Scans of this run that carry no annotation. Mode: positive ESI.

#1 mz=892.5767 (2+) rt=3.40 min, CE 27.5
MAJOR (>33%): m/z 133.086, 309.280
MODERATE (8-33%): m/z 177.113
MINOR (<8%): m/z 131.071, 155.071, 175.098, 310.283, 327.202, 375.201, 419.228

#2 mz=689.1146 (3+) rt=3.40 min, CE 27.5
MAJOR (>33%): m/z 309.280
MODERATE (8-33%): m/z 177.113, 310.283
MINOR (<8%): m/z 221.139, 239.150, 265.254, 283.175, 327.203, 371.229, 415.256

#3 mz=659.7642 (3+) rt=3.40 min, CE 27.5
MAJOR (>33%): m/z 309.280
MODERATE (8-33%): m/z 177.112, 310.282
MINOR (<8%): m/z 155.071, 221.139, 265.254, 283.176, 283.264, 327.202, 371.229

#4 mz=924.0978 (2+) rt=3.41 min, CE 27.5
MAJOR (>33%): m/z 283.264
MODERATE (8-33%): m/z 133.086, 284.268
MINOR (<8%): m/z 131.070, 155.070, 175.097, 177.113, 309.280, 327.202, 463.258

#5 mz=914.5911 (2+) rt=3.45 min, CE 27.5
MAJOR (>33%): m/z 133.086, 309.280
MODERATE (8-33%): m/z 177.113, 310.283
MINOR (<8%): m/z 131.071, 137.060, 155.071, 175.097, 221.138, 283.176

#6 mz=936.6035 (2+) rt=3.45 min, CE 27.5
MAJOR (>33%): m/z 309.280
MODERATE (8-33%): m/z 133.086, 177.113
MINOR (<8%): m/z 131.071, 155.071, 283.176, 310.284, 327.201, 419.228

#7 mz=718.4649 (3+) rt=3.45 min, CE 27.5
MAJOR (>33%): m/z 309.280
MODERATE (8-33%): m/z 177.113, 310.283
MINOR (<8%): m/z 155.070, 175.097, 221.140, 239.149, 283.176, 327.203, 371.229

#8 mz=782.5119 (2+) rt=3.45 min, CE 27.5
MAJOR (>33%): m/z 133.086, 177.113, 309.280
MODERATE (8-33%): m/z 111.044, 131.071, 155.071
MINOR (<8%): m/z 137.060, 239.149, 283.176, 327.203

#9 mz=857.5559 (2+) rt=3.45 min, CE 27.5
MAJOR (>33%): m/z 283.264
MODERATE (8-33%): m/z 133.086
MINOR (<8%): m/z 137.060, 177.113, 283.176, 287.151, 309.281, 327.204, 371.231, 375.202

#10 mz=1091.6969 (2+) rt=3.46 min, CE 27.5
MAJOR (>33%): m/z 309.279, 485.265, 511.282, 544.339, 570.355
MODERATE (8-33%): m/z 310.284
MINOR (<8%): m/z 177.113, 486.273, 1794.101, 2064.573

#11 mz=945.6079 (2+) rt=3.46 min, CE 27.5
MAJOR (>33%): m/z 283.264
MODERATE (8-33%): m/z 133.086, 177.112, 309.280
MINOR (<8%): m/z 535.831, 645.949, 662.898, 663.004, 902.790, 1367.086

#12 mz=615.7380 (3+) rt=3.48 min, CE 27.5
MAJOR (>33%): m/z 133.086, 309.280
MODERATE (8-33%): m/z 177.113, 221.137, 283.263, 353.821, 361.336, 798.153, 873.640
MINOR (<8%): m/z 191.234

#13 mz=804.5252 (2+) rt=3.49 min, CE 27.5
MAJOR (>33%): m/z 133.086, 309.280
MODERATE (8-33%): m/z 177.113
MINOR (<8%): m/z 111.044, 131.071, 155.071, 239.150, 283.176, 287.149, 331.177

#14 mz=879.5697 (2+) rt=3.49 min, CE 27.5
MAJOR (>33%): m/z 283.264
MODERATE (8-33%): m/z 133.086, 177.113
MINOR (<8%): m/z 131.070, 283.177, 284.268, 309.280, 375.202

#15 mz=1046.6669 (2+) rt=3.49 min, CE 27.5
MAJOR (>33%): m/z 309.280
MODERATE (8-33%): m/z 177.113, 310.284
MINOR (<8%): m/z 221.139, 327.205, 463.261, 507.289, 1758.011, 1776.115, 1903.108

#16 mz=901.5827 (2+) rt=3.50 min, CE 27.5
MAJOR (>33%): m/z 283.264
MODERATE (8-33%): m/z 133.086, 284.268
MINOR (<8%): m/z 155.070, 177.112, 283.176, 283.232, 283.297, 309.278, 1036.634

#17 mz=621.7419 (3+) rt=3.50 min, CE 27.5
MAJOR (>33%): m/z 133.087, 283.264
MODERATE (8-33%): m/z 177.112, 184.075, 275.920, 284.268, 469.108, 757.877, 1112.722, 1556.399

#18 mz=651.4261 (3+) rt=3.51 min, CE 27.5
MAJOR (>33%): m/z 283.264
MODERATE (8-33%): m/z 177.112, 284.265, 298.368, 309.282, 542.343, 608.014, 1300.987, 1543.650, 1901.137

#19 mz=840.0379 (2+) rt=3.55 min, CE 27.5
MAJOR (>33%): m/z 133.086, 309.279
MODERATE (8-33%): m/z 177.113
MINOR (<8%): m/z 131.070, 155.070, 239.150, 283.176, 287.150, 310.284, 375.203

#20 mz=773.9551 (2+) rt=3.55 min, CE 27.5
MAJOR (>33%): m/z 133.086, 309.280
MODERATE (8-33%): m/z 177.113
MINOR (<8%): m/z 111.044, 113.060, 131.071, 137.060, 155.071, 239.150, 283.176

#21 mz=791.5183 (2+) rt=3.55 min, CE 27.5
MAJOR (>33%): m/z 283.264
MODERATE (8-33%): m/z 133.086
MINOR (<8%): m/z 155.070, 177.113, 283.177, 284.267, 309.279, 327.202, 331.176, 375.202

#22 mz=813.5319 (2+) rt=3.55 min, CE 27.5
MAJOR (>33%): m/z 283.264
MODERATE (8-33%): m/z 133.086, 284.267
MINOR (<8%): m/z 131.070, 137.060, 155.071, 177.113, 283.178, 287.152

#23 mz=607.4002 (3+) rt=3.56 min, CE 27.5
MAJOR (>33%): m/z 133.086, 143.994, 215.378, 282.433, 283.265, 327.413, 969.554

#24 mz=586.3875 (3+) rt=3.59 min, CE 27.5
MAJOR (>33%): m/z 133.086, 309.281, 527.256, 995.265
MODERATE (8-33%): m/z 177.113, 211.467, 264.518, 348.440, 358.880, 941.817

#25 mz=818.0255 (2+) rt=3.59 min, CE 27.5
MAJOR (>33%): m/z 133.086, 309.280
MODERATE (8-33%): m/z 177.113
MINOR (<8%): m/z 113.060, 131.070, 137.060, 175.097, 239.149, 283.176, 310.283

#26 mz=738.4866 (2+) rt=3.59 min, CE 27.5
MAJOR (>33%): m/z 133.086, 309.280
MODERATE (8-33%): m/z 111.044, 131.071, 155.071, 177.113
MINOR (<8%): m/z 113.060, 137.060, 243.124, 287.150

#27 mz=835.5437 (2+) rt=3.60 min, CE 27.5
MAJOR (>33%): m/z 283.264
MODERATE (8-33%): m/z 133.086, 177.113
MINOR (<8%): m/z 131.071, 155.070, 239.149, 283.177, 309.280, 1302.713, 1370.755

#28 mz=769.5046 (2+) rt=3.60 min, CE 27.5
MAJOR (>33%): m/z 283.264
MODERATE (8-33%): m/z 133.086
MINOR (<8%): m/z 111.044, 137.060, 155.071, 177.112, 199.097, 243.124, 287.152, 310.284

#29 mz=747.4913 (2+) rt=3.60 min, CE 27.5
MAJOR (>33%): m/z 133.086, 283.264
MODERATE (8-33%): m/z 177.113, 309.280
MINOR (<8%): m/z 111.045, 131.071, 155.071, 310.285, 419.232, 540.711

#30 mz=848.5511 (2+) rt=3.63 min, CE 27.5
MAJOR (>33%): m/z 309.280
MODERATE (8-33%): m/z 133.086
MINOR (<8%): m/z 131.070, 155.070, 177.113, 239.149, 283.176, 287.150, 310.284, 327.203

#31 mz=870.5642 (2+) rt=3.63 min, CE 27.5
MAJOR (>33%): m/z 309.280
MODERATE (8-33%): m/z 133.086
MINOR (<8%): m/z 131.071, 177.112, 239.150, 283.176, 310.282, 331.177, 375.203, 419.230

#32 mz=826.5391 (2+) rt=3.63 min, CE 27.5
MAJOR (>33%): m/z 309.280
MODERATE (8-33%): m/z 133.086, 177.113
MINOR (<8%): m/z 155.071, 239.149, 243.122, 283.175, 287.149, 310.284, 375.202

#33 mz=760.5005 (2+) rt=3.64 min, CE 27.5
MAJOR (>33%): m/z 133.086, 309.280
MODERATE (8-33%): m/z 177.113
MINOR (<8%): m/z 111.044, 137.060, 155.071, 243.124, 310.283, 331.176, 375.202

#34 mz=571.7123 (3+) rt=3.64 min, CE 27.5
MAJOR (>33%): m/z 512.285
MODERATE (8-33%): m/z 511.283
MINOR (<8%): m/z 133.086, 146.982, 184.074, 273.367, 309.280, 324.564, 1289.485, 1451.497

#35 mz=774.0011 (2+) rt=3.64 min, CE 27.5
MAJOR (>33%): m/z 133.086, 309.280
MODERATE (8-33%): m/z 177.113
MINOR (<8%): m/z 111.044, 131.071, 137.060, 155.070, 239.149, 283.176, 375.200

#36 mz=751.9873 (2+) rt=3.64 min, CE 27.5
MAJOR (>33%): m/z 133.086, 309.280
MODERATE (8-33%): m/z 177.113
MINOR (<8%): m/z 111.044, 113.060, 131.071, 137.060, 155.071, 239.150, 283.176

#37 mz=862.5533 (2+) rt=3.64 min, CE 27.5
MAJOR (>33%): m/z 309.280
MODERATE (8-33%): m/z 133.086, 310.283
MINOR (<8%): m/z 137.060, 155.070, 177.113, 283.176

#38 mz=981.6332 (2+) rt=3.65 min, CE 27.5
MAJOR (>33%): m/z 309.280, 310.282
MODERATE (8-33%): m/z 177.113
MINOR (<8%): m/z 239.151, 311.289, 463.264, 533.128, 549.289, 1240.829, 1688.809

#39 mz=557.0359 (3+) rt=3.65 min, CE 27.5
MAJOR (>33%): m/z 125.917, 134.862, 138.124, 176.393, 182.912, 358.891, 419.962

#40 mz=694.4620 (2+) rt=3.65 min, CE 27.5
MAJOR (>33%): m/z 133.086, 309.280
MODERATE (8-33%): m/z 111.044, 131.071, 177.113, 243.124, 283.263, 331.175
MINOR (<8%): m/z 175.097, 199.097

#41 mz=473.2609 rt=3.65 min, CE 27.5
MAJOR (>33%): m/z 146.983, 473.266
MODERATE (8-33%): m/z 91.950, 327.290, 330.090

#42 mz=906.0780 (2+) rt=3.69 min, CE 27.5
MAJOR (>33%): m/z 309.279
MODERATE (8-33%): m/z 133.086, 177.113, 310.283
MINOR (<8%): m/z 131.070, 155.070, 432.766, 851.277, 872.809, 1090.511

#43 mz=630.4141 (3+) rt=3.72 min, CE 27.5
MAJOR (>33%): m/z 133.087, 309.279
MODERATE (8-33%): m/z 177.112, 310.283
MINOR (<8%): m/z 155.071, 593.653, 664.440, 750.131, 1095.834, 1398.591

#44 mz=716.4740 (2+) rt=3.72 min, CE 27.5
MAJOR (>33%): m/z 133.086, 309.280
MODERATE (8-33%): m/z 177.113
MINOR (<8%): m/z 111.044, 137.060, 155.071, 243.123, 287.150, 310.283, 331.175

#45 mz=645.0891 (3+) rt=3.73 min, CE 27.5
MAJOR (>33%): m/z 286.991, 309.279, 465.237
MODERATE (8-33%): m/z 133.086
MINOR (<8%): m/z 177.113, 310.284, 465.301, 627.292, 1265.004, 1704.767

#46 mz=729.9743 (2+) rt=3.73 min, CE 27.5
MAJOR (>33%): m/z 133.086, 309.280
MODERATE (8-33%): m/z 177.113
MINOR (<8%): m/z 111.045, 113.060, 131.071, 137.060, 155.071, 283.176, 287.150

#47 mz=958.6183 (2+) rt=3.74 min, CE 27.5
MAJOR (>33%): m/z 133.086, 309.280
MODERATE (8-33%): m/z 177.113, 310.285, 311.296
MINOR (<8%): m/z 251.496, 313.929, 344.243, 575.372, 961.692

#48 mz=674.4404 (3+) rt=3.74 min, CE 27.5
MAJOR (>33%): m/z 309.280, 614.185
MODERATE (8-33%): m/z 177.112, 310.283, 1150.588
MINOR (<8%): m/z 239.152, 320.061, 723.998, 1382.320, 1767.905

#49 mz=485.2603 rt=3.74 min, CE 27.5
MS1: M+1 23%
MAJOR (>33%): m/z 91.954, 146.982, 485.266
MODERATE (8-33%): m/z 137.934, 178.866, 230.872, 239.973, 280.271

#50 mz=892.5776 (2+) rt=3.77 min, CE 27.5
MAJOR (>33%): m/z 309.280
MODERATE (8-33%): m/z 133.086, 177.113
MINOR (<8%): m/z 131.070, 155.070, 175.097, 283.174, 310.283, 327.202, 419.229

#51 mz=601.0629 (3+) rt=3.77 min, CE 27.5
MAJOR (>33%): m/z 184.074, 309.280, 341.306
MODERATE (8-33%): m/z 133.085, 294.869, 385.972, 653.900, 701.848, 1144.353, 1289.370

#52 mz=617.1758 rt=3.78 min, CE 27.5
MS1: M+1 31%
MAJOR (>33%): m/z 617.182
MODERATE (8-33%): m/z 91.951, 558.170
MINOR (<8%): m/z 55.938, 89.060, 95.947, 300.718

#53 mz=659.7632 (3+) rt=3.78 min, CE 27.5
MAJOR (>33%): m/z 309.280, 618.188
MODERATE (8-33%): m/z 177.113, 234.365, 310.282, 346.070, 388.257, 550.891, 1033.857, 1407.568

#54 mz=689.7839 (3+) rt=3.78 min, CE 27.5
MAJOR (>33%): m/z 309.279, 311.295
MODERATE (8-33%): m/z 150.243, 177.112, 198.657, 231.100, 310.283, 418.167, 788.603, 849.545

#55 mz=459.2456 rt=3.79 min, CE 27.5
MAJOR (>33%): m/z 91.953, 146.982, 283.862, 459.249
MODERATE (8-33%): m/z 98.099, 181.831, 214.117, 319.262

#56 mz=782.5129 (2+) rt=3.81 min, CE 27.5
MAJOR (>33%): m/z 309.280
MODERATE (8-33%): m/z 133.086, 177.113
MINOR (<8%): m/z 131.070, 184.073, 243.124, 287.150, 310.282, 331.177, 375.203

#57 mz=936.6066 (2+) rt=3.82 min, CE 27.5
MAJOR (>33%): m/z 133.086, 309.279
MODERATE (8-33%): m/z 177.112, 487.274, 1055.613, 1419.706
MINOR (<8%): m/z 345.384, 349.569, 432.390, 437.310

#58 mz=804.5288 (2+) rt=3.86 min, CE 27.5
MAJOR (>33%): m/z 133.086, 309.280
MODERATE (8-33%): m/z 177.113
MINOR (<8%): m/z 111.044, 131.071, 137.060, 155.070, 310.283, 331.178, 375.204

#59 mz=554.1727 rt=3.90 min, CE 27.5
MAJOR (>33%): m/z 89.060, 91.950, 104.107, 184.074
MODERATE (8-33%): m/z 74.074, 213.100

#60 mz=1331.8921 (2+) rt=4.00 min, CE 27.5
MAJOR (>33%): m/z 487.281, 546.355
MODERATE (8-33%): m/z 488.284, 547.358, 1069.721
MINOR (<8%): m/z 341.305, 538.389, 1070.724

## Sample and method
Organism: Mus musculus
Instrument: Thermo Q Exactive Orbitrap
Study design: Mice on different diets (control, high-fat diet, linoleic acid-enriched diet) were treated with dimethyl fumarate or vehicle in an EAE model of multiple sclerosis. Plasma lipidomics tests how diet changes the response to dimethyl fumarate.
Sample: medium: linoleic acid-enriched diet; treatment: vehicle; material: blood plasma; diet: LA
Data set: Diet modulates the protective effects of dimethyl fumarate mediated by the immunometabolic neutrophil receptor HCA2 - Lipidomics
